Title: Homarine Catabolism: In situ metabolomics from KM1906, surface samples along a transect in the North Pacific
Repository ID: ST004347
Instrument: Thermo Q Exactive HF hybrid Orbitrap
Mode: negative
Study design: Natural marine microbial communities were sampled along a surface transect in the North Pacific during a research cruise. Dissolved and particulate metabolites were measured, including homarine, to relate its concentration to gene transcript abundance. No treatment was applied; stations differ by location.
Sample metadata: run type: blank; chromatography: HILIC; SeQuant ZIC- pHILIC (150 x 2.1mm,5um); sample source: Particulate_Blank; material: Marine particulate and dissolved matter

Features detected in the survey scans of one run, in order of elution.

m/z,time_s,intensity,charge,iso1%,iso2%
165.040,188,4.8e4,-,-,-
163.076,188,4.8e4,-,-,-
122.071,188,4.2e4,-,-,-
154.992,188,7.3e4,-,-,-
253.217,189,6.4e4,-,-,-
336.327,190,2.5e5,1,27,-
336.899,190,1.6e5,-,-,-
212.130,190,1.1e5,-,-,-
123.497,190,5.1e4,-,-,-
141.000,191,2.2e5,-,-,-
212.133,191,1.0e5,-,-,-
143.070,191,5.4e4,-,-,-
114.935,192,2.5e5,-,-,-
154.086,192,1.8e5,-,-,-
292.192,192,8.0e4,-,-,-
88.039,192,7.9e4,-,-,-
78.973,192,5.3e4,-,-,-
186.113,192,4.2e4,-,-,-
75.008,193,3.0e5,-,-,-
326.188,193,5.9e4,-,-,-
283.630,193,5.7e4,-,-,-
63.961,193,4.9e4,-,-,-
257.925,193,4.5e4,-,-,-
212.019,194,9.5e4,-,-,-
474.286,194,7.6e4,-,-,-
117.055,194,4.7e4,-,-,-
165.018,195,7.8e4,-,-,-
93.045,195,5.9e4,-,-,-
101.060,196,2.3e5,-,-,-
96.984,196,2.0e5,-,-,-
168.049,196,1.0e5,-,-,-
123.901,196,9.9e4,-,-,-
87.008,196,5.4e4,-,-,-
96.969,196,4.1e4,-,-,-
114.935,197,2.4e5,-,-,-
210.931,198,1.8e5,-,-,-
234.921,199,5.3e4,-,-,-
138.940,199,4.5e4,-,-,-
72.992,200,6.0e4,-,-,-
277.145,200,5.0e4,-,-,-
165.040,200,4.8e4,-,-,-
135.970,200,1.6e5,-,-,-
122.966,200,8.2e4,-,-,-
114.019,200,6.5e4,-,-,-
283.630,200,4.5e4,-,-,-
88.003,200,4.0e4,-,-,-
94.931,201,5.2e4,-,-,-
194.939,202,1.7e5,-,-,-
92.024,202,1.5e5,-,-,-
137.035,202,1.2e5,-,-,-
163.062,202,1.1e5,-,-,-
121.051,202,9.9e4,-,-,-
157.011,202,9.4e4,-,-,-
171.066,202,8.9e4,-,-,-
159.066,202,7.4e4,-,-,-
257.925,203,4.4e4,-,-,-
132.983,203,3.8e4,-,-,-
134.972,204,6.7e4,-,-,-
180.958,204,5.8e4,-,-,-
277.145,205,4.8e4,-,-,-
288.909,207,8.8e4,-,-,-
117.055,208,6.3e4,-,-,-
99.019,208,5.5e4,-,-,-
81.045,208,5.0e4,-,-,-
123.500,209,4.1e4,-,-,-
112.998,210,6.3e4,-,-,-
135.035,210,6.1e4,-,-,-
94.962,211,5.1e4,-,-,-
326.188,211,5.0e4,-,-,-
129.055,212,9.1e4,-,-,-
93.045,212,7.3e4,-,-,-
157.086,212,6.0e4,-,-,-
169.069,212,1.5e5,-,-,-
150.066,212,6.6e4,-,-,-
200.002,212,5.1e4,-,-,-
96.969,212,4.7e4,-,-,-
227.289,214,7.1e4,-,-,-
61.036,214,5.1e4,-,-,-
335.902,214,4.7e4,-,-,-
121.051,215,1.1e5,-,-,-
118.040,215,8.6e4,-,-,-
130.040,215,8.1e4,-,-,-
72.008,215,4.3e4,-,-,-
110.975,216,1.8e5,-,-,-
188.092,216,5.9e4,-,-,-
215.083,216,4.1e4,-,-,-
178.026,217,8.6e4,-,-,-
195.905,217,7.2e4,-,-,-
411.090,219,6.5e4,-,-,-
253.217,219,5.1e4,-,-,-
128.034,219,4.9e4,-,-,-
91.021,220,2.7e5,-,-,-
283.630,220,4.8e4,-,-,-
248.767,220,4.4e4,-,-,-
61.001,221,2.7e5,-,-,-
114.935,221,2.1e5,-,-,-
114.019,221,6.9e4,-,-,-
188.002,221,6.7e4,-,-,-
95.028,221,5.9e4,-,-,-
103.039,221,5.7e4,-,-,-
